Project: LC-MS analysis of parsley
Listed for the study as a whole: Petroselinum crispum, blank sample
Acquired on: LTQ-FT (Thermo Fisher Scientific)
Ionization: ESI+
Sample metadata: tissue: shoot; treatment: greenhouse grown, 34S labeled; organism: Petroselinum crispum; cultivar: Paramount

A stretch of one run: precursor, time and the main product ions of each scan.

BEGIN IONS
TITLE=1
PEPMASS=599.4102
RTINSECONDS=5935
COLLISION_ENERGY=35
221.2663 10
233.2338 7
235.1685 16
239.1434 9
245.1901 10
249.1423 13
263.1150 7
273.1910 8
275.2752 14
299.0067 10
311.3227 8
339.3335 11
359.4017 8
363.4218 11
364.4081 8
365.3894 11
373.2165 8
377.3657 43
379.3080 15
413.4836 15
417.3282 28
425.3508 7
431.4556 20
445.3780 9
459.3047 27
481.5122 11
499.3327 7
507.4131 12
515.4839 13
523.2996 13
539.4542 7
541.2089 13
553.4172 8
557.4153 14
563.4705 23
581.4667 100
END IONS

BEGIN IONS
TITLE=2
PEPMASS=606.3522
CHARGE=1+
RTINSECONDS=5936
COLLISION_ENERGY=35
191.0064 21
191.9933 3
192.9223 2
206.9316 3
223.0389 10
237.1030 4
251.1509 5
264.9436 5
265.8592 4
267.0386 12
278.9900 13
280.8441 5
310.0209 4
311.1214 25
323.0483 6
325.2914 7
353.0018 2
354.1891 4
355.1938 11
365.2457 3
367.0822 11
368.9652 13
396.8528 3
409.0748 100
410.0951 30
411.2095 67
428.3371 2
447.3055 5
449.3130 2
457.4626 4
505.4633 4
528.3012 2
535.3141 4
548.2889 4
572.8643 44
590.5688 12
END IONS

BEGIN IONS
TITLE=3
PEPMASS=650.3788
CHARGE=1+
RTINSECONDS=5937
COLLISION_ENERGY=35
190.9971 16
221.1204 4
235.0013 18
264.9562 7
278.9057 11
309.0714 9
322.9097 6
367.1182 5
410.4434 2
411.0618 9
453.0464 100
614.0926 4
614.9290 14
632.4069 2
END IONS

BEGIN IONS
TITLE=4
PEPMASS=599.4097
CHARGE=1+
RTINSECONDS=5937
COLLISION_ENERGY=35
209.0554 10
211.1219 10
221.0377 13
223.1252 9
233.1154 12
249.2231 15
273.1419 21
281.1960 10
289.2040 12
311.3483 13
328.6840 10
331.3523 9
335.3008 13
357.2817 14
363.4362 11
364.7869 13
373.2148 16
377.3265 36
379.3293 10
401.4246 13
413.3910 9
417.4517 18
427.2255 17
431.3778 27
441.3455 20
455.1787 9
473.3839 10
499.5267 15
507.4142 12
515.4423 18
523.5443 12
541.5123 30
557.4704 24
563.4770 22
580.9527 16
581.5682 100
END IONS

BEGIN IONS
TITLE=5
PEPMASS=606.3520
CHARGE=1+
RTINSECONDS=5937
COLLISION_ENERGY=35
191.0921 40
193.0571 16
221.9290 9
233.9471 5
235.0523 23
250.2863 4
265.0397 13
265.9547 4
278.9588 25
281.0811 17
283.1010 4
303.2654 5
311.1143 17
323.8857 3
337.0497 11
352.8924 10
367.2329 4
368.9976 15
393.2195 4
394.8723 25
397.0243 8
409.0648 100
410.1821 72
411.0829 91
436.5077 19
447.3535 4
456.2698 4
476.2000 14
520.4680 3
550.2209 3
551.4241 7
553.2409 4
572.6599 40
573.2646 18
573.8884 7
590.4144 34
END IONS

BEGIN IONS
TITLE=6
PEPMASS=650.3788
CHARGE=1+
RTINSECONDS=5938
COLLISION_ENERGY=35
189.0541 2
190.9823 11
192.0291 7
234.8616 16
236.0034 6
264.9146 2
266.0979 3
271.1215 100
278.8146 7
279.8920 5
308.9863 6
310.0823 3
322.9346 6
324.0632 3
351.7192 2
353.7955 4
367.3218 2
403.1118 4
411.0072 7
412.1654 5
433.0833 6
453.0526 46
454.0555 53
475.2118 3
519.1508 71
565.0951 8
591.3950 3
615.0754 4
615.8758 12
633.2094 5
END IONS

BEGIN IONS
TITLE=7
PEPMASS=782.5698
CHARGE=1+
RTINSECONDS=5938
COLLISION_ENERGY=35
246.1266 19
263.0194 37
283.0269 18
289.3171 23
301.2665 13
323.1990 16
324.6794 16
337.2910 13
355.2785 15
369.2924 41
418.6630 15
435.3210 14
439.3682 59
455.4486 23
487.5441 16
497.3264 22
501.0578 22
502.4692 100
520.4943 73
521.2439 28
526.5726 15
554.8511 17
579.4714 16
587.5698 16
603.2516 14
611.2199 18
653.4131 34
665.3264 16
688.7565 14
699.7471 26
702.5822 39
723.5363 54
724.3531 29
725.5095 13
739.7097 19
765.6383 29
END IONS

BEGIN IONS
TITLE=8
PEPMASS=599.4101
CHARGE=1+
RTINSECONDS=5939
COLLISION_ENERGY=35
195.0992 10
207.1211 9
209.1447 11
225.1735 6
233.1327 7
247.2236 14
261.2215 9
265.1432 6
273.1970 7
275.1812 8
307.3445 10
311.3069 14
321.2945 11
337.4067 8
339.2999 7
355.3149 11
363.3116 6
373.2656 14
375.3450 7
377.1647 32
391.3465 12
413.4160 16
417.3723 24
431.3796 31
459.3020 15
499.3925 8
505.4161 7
507.2263 11
515.5460 9
523.4359 22
525.3758 6
541.4882 31
543.3870 7
557.3043 23
563.5056 17
581.4754 100
END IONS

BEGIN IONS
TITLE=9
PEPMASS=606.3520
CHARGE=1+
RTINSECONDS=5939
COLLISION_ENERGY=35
191.2096 9
191.9928 8
193.0711 19
212.0636 4
223.1630 17
234.8383 13
235.9239 3
265.2758 6
267.1724 6
278.9755 26
280.1032 12
281.1086 13
310.1056 7
311.0574 18
351.9694 4
353.0758 5
366.1955 4
367.2729 3
368.1958 16
404.4461 8
406.7325 4
408.9542 100
410.1971 42
410.9957 45
476.0234 7
530.7421 3
535.3271 3
536.3694 6
546.3912 5
548.2427 18
571.3433 8
572.7286 42
573.4642 4
579.3684 3
590.4777 16
591.8318 6
END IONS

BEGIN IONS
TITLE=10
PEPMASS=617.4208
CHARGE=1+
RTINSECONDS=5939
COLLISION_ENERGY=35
175.1871 8
194.8870 12
211.0453 7
269.2377 7
282.3511 6
295.3669 6
299.1980 13
332.1157 8
337.3388 5
364.4415 8
395.3559 10
402.8727 12
405.2826 5
425.4152 8
427.3946 9
431.3659 7
435.5251 6
464.2905 6
475.6689 6
502.3043 7
508.1951 7
513.7379 8
526.9950 6
528.8349 5
542.8940 5
543.6423 7
555.3946 8
557.4619 7
558.7288 6
559.5120 14
571.2669 15
573.2523 10
581.4628 6
583.3177 10
598.9777 54
599.5856 100
END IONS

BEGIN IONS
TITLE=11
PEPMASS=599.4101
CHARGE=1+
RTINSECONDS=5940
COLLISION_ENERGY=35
200.9474 8
211.1557 8
224.1997 7
236.2994 7
258.1520 7
259.1738 9
304.0096 7
311.3220 17
313.1317 10
364.4159 15
365.1810 10
376.4214 8
377.1750 22
378.2556 17
393.1793 8
396.4433 8
411.1876 10
418.2368 8
422.1964 11
431.3592 11
432.3849 20
433.8333 8
460.4282 10
500.5448 9
502.2653 10
508.5234 8
515.8348 10
519.6144 10
524.3632 8
540.6778 14
542.4289 31
557.3887 13
564.4474 40
582.4536 100
583.2117 18
586.2390 9
END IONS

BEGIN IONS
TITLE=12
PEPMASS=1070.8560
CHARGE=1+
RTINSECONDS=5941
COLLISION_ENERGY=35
419.3013 15
496.3854 100
497.3418 8
END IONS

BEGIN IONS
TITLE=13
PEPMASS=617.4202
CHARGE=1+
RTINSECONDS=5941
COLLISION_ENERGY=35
225.1684 18
255.2014 7
265.1506 15
301.0757 11
309.0713 8
311.1777 9
357.3746 5
384.3386 7
391.6956 9
415.1507 5
429.3146 10
433.5049 10
453.1041 6
462.5552 7
468.1608 6
468.9598 24
478.3406 10
481.2256 9
497.8492 11
501.4000 15
505.0472 24
505.6603 10
511.4530 9
515.3970 5
543.6123 10
556.9187 12
557.5635 20
559.5070 21
560.9167 6
568.2351 5
570.4442 6
571.3401 8
580.9865 8
581.7661 17
589.3406 16
599.3408 100
END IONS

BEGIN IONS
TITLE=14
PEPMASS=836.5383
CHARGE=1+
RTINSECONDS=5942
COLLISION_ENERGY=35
243.9459 3
262.1537 81
313.2942 70
317.1917 5
331.3329 2
335.3290 48
336.3122 5
351.3232 2
353.2087 5
369.2289 3
387.3620 2
435.3905 3
467.2357 12
471.4728 3
489.2388 6
509.4095 2
539.2443 6
541.3373 37
563.3288 33
573.4187 88
574.2279 3
575.2978 6
576.1776 2
591.3353 87
593.3336 3
608.3998 4
665.4136 4
681.5867 2
747.2506 6
747.8959 3
765.3503 8
783.4572 22
801.2816 53
818.5099 18
819.2066 100
END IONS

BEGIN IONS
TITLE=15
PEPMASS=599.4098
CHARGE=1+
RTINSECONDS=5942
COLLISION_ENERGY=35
197.2401 8
209.9687 12
213.2257 7
221.2325 12
269.2521 11
271.1899 8
273.3171 8
276.1696 9
278.2771 7
291.2538 7
299.3200 7
303.9500 8
335.3732 10
340.2690 14
365.3012 13
366.2979 8
377.2534 25
377.9363 6
379.2960 6
380.3772 12
411.0436 11
412.8796 8
432.4554 12
444.4247 7
458.2656 9
478.3121 7
482.5623 15
486.4977 7
488.1359 9
506.4290 6
516.1942 11
542.4067 38
550.7874 9
558.3569 13
564.3637 16
582.4208 100
END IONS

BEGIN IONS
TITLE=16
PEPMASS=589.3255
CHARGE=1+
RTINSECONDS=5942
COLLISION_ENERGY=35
165.1449 15
191.1674 12
203.1151 16
212.9476 8
236.2595 14
250.8370 9
267.2095 10
277.1931 100
281.1306 59
282.0925 12
313.2842 35
343.1292 11
358.2181 9
363.3494 20
377.4525 17
403.3936 10
423.2902 16
437.4286 9
455.3502 14
457.1555 9
471.4515 14
485.4146 15
486.4147 11
487.5245 23
489.4080 21
490.9577 20
525.2112 10
529.6290 38
530.3945 46
531.0518 12
538.6815 9
542.9577 24
562.6996 14
570.8388 70
571.5856 63
572.7545 19
END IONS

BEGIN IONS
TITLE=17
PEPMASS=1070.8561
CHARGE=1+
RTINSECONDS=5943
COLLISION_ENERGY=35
419.3535 15
496.3893 100
497.4667 6
END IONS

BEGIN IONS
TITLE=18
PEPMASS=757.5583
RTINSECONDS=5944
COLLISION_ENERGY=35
353.1331 10
391.2643 14
447.1454 16
478.4088 57
479.3837 20
496.4612 100
497.4443 20
498.3729 12
500.4087 76
501.3788 10
505.5747 28
511.3038 6
531.8741 32
535.6064 11
574.4111 12
585.3536 6
588.0220 6
597.2985 14
599.5283 9
611.7817 20
623.4185 14
627.3922 11
643.4506 7
644.6333 6
645.5441 46
657.3037 10
661.4964 5
695.6039 7
697.4727 45
698.3747 11
699.6901 9
711.5256 13
721.6834 8
723.0956 5
725.3923 8
739.3078 15
END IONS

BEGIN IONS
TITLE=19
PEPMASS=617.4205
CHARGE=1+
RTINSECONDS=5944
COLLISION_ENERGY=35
197.1587 6
199.1239 8
211.0661 4
224.0804 4
237.0992 4
258.0273 4
274.8930 6
276.9343 7
281.1003 7
313.9752 5
321.2894 4
323.3016 4
329.1783 8
333.0607 4
355.1762 5
363.1939 6
385.3308 8
389.4219 7
448.5336 7
449.2158 5
462.7596 4
498.3351 6
499.5272 7
503.4598 6
505.1846 6
525.6651 5
529.1827 11
551.3613 5
557.6105 5
559.3417 28
563.4588 4
581.4298 10
582.4886 9
598.2903 5
599.3162 100
599.9716 11
END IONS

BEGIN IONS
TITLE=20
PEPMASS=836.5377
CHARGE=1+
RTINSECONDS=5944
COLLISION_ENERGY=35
244.1712 3
259.0439 2
262.0936 100
313.3235 54
317.1489 6
331.0779 4
333.3073 3
335.3227 44
353.2373 2
453.2319 5
467.4091 7
489.3152 6
540.7498 7
541.3918 41
562.5797 5
563.3237 33
573.4472 98
574.5955 3
575.4380 9
591.2523 81
592.1444 4
593.4393 4
607.9622 3
615.5942 2
633.2896 3
681.6340 3
747.4669 10
765.3824 11
783.4454 15
801.4800 45
818.7142 45
819.4083 98
END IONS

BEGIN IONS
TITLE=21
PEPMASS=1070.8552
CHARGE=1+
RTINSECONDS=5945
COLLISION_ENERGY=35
419.3330 16
496.3824 100
497.3548 6
END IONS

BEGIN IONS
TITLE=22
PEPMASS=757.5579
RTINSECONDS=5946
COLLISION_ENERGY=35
250.1128 17
415.3996 5
425.3256 5
441.4373 8
467.0004 13
478.3188 39
479.5157 40
494.1874 11
496.4589 90
497.3076 31
499.2072 10
500.5359 100
518.5483 10
519.4344 15
530.7310 12
549.6357 6
553.2975 7
567.9050 11
574.1678 22
593.0927 5
595.4023 22
600.7269 7
605.4357 6
615.4200 11
627.1575 9
645.4225 5
655.6181 6
665.7382 7
670.8129 29
683.3297 9
695.5659 8
697.4062 73
699.9227 17
725.5110 17
738.8421 12
739.8177 9
END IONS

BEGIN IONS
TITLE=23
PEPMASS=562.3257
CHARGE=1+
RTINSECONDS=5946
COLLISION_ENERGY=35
189.0813 2
191.0622 4
235.0456 7
265.0424 13
277.1176 3
309.0484 10
352.9712 5
365.1581 100
526.0124 5
526.7827 31
END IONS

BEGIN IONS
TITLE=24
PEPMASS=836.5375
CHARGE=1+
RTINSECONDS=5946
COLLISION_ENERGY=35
244.0784 4
262.0921 67
313.2957 62
314.3922 4
317.3564 6
335.3890 41
337.1856 3
467.2609 8
489.1514 3
527.2794 2
539.3033 3
541.2160 38
563.1472 31
573.4711 85
574.5787 3
575.4031 7
589.5742 3
590.7437 9
591.3663 75
592.2946 4
608.1977 2
635.3661 3
747.4100 9
765.4957 5
783.4561 16
801.3814 41
817.5352 3
818.7176 11
819.3297 100
END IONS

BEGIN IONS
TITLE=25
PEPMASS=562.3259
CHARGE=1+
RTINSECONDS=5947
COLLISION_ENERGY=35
191.1698 4
221.1834 2
234.9795 6
265.0545 12
277.0867 2
309.0457 10
352.8816 4
365.0919 100
526.1361 6
526.8768 27
END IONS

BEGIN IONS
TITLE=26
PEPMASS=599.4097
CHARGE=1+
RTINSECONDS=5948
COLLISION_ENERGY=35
221.2793 7
247.0040 7
251.2585 8
274.2200 8
288.8052 7
299.2208 8
306.2170 9
311.3208 9
317.3054 8
328.3511 12
333.3231 11
340.3569 13
364.2263 9
384.4144 9
389.4131 14
391.2968 8
414.3699 11
430.5066 14
432.4090 23
442.4722 8
447.4458 14
460.3997 31
463.4075 7
473.4251 11
484.3195 10
490.3112 10
500.3174 8
516.2801 7
524.4637 11
542.4084 29
557.3025 8
558.3985 30
564.7022 16
571.1198 17
582.3897 100
583.3117 18
END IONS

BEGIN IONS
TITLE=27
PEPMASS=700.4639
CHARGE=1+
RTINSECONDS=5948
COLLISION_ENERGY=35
309.1776 6
485.4460 6
503.3535 100
646.9173 7
647.5494 35
664.7166 9
665.3958 8
682.8298 4
END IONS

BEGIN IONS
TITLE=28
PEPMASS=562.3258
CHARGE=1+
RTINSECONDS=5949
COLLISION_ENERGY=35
189.1470 3
191.0128 5
221.2095 2
234.9489 7
264.9558 13
277.1523 2
309.0652 11
352.8353 4
365.0380 100
525.9263 3
526.8116 29
END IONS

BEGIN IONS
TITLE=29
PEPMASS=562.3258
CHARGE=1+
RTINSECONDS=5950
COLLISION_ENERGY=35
191.0577 3
234.9861 5
264.9907 9
309.0043 9
353.0159 5
365.0385 100
366.1038 12
526.1583 5
526.8947 36
527.9970 5
544.6884 4
END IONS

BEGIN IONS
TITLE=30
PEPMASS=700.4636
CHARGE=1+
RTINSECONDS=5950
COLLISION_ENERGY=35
309.3452 3
365.1700 2
503.4379 100
521.4853 3
527.4130 3
589.2437 2
629.4849 3
647.3984 63
664.6983 2
665.3479 17
END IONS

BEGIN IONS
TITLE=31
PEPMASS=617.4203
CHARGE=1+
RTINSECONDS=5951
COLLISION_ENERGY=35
192.1648 12
227.1506 11
240.8899 7
249.0861 6
268.9795 10
278.3397 11
281.2612 13
293.1849 9
307.1716 7
316.9077 20
331.2316 11
332.4028 9
356.2135 12
370.1098 9
375.1434 7
383.3315 11
387.2191 10
397.2924 11
422.3692 8
432.3470 7
437.4091 17
448.1809 11
459.4216 8
461.1006 8
472.8584 7
486.3198 10
488.0279 13
494.9484 6
498.5640 10
502.5856 11
516.5413 15
551.4351 14
574.6174 37
582.9719 15
600.4390 100
601.7785 19
END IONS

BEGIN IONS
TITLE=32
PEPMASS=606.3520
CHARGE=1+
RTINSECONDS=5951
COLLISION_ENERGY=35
191.0336 21
221.0769 4
234.9851 8
265.0208 10
278.9337 10
309.0349 11
323.1125 5
352.8229 3
367.0475 14
409.0402 100
570.1717 5
570.9468 20
END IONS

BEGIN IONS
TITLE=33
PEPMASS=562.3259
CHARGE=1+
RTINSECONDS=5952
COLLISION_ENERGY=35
191.0050 3
234.8937 6
264.9924 9
308.9865 9
352.8007 5
365.1042 100
366.0413 9
525.8136 4
526.8798 43
544.6854 5
END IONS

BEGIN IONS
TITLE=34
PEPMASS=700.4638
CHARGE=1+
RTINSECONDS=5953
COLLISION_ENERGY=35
309.3573 4
485.5326 6
503.4354 100
629.3365 2
647.3596 62
664.2002 2
664.9913 15
665.6420 6
681.7562 3
END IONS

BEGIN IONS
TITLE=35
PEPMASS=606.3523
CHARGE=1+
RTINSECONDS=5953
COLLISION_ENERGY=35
191.0043 22
221.1419 3
234.9731 8
265.0637 8
278.9021 10
309.0148 12
323.0439 4
352.9944 3
366.9934 12
409.0663 100
412.9450 3
570.2172 5
570.8538 21
END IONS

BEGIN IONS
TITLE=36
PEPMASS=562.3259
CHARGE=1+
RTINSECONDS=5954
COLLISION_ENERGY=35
191.0356 3
234.9456 6
265.0244 9
309.0051 8
352.8956 3
365.1027 100
366.1810 9
525.9189 6
526.8794 37
527.9492 4
544.7501 4
END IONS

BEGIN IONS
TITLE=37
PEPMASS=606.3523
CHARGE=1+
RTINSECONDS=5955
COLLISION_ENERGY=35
177.0245 8
190.8512 47
192.0867 9
222.2136 5
234.9525 3
249.9192 6
263.2864 4
264.2391 10
267.2239 4
279.2770 10
285.3448 7
309.3167 9
310.2145 25
363.2358 11
367.2139 7
375.2510 3
381.2386 15
382.1445 4
404.3068 16
405.1750 5
409.1627 51
410.0722 100
425.2549 4
475.3030 27
519.4636 10
533.4283 14
534.3223 7
535.7172 10
547.3817 18
548.5975 17
549.5759 11
563.1595 14
572.0571 83
575.5782 9
589.5433 16
END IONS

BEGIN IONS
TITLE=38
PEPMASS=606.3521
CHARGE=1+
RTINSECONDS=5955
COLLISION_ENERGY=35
190.9677 22
235.0313 8
263.0527 2
264.9998 10
278.9400 11
309.0393 13
322.9878 5
352.9074 5
367.0707 14
409.0273 100
570.3392 6
570.9572 17
END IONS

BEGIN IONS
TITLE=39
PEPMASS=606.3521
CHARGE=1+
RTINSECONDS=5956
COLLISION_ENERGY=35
191.0010 51
191.8396 11
207.0505 5
220.8174 8
235.1723 8
264.2149 9
265.0850 16
271.0253 16
277.8379 4
278.9116 4
280.1354 11
295.3109 8
309.0931 7
309.9272 31
323.9115 6
339.0911 4
353.8464 8
356.2728 6
367.2461 19
368.1460 8
409.1907 94
410.1022 100
433.1956 9
474.6787 25
481.9088 5
505.4442 4
519.5808 6
546.8216 13
547.4227 13
548.5892 15
562.2286 5
570.8372 17
571.8201 39
572.4529 5
579.3140 4
589.3360 49
END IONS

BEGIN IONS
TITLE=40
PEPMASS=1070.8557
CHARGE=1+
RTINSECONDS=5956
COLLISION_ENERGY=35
419.3396 15
420.3107 3
496.3313 100
497.4078 20
END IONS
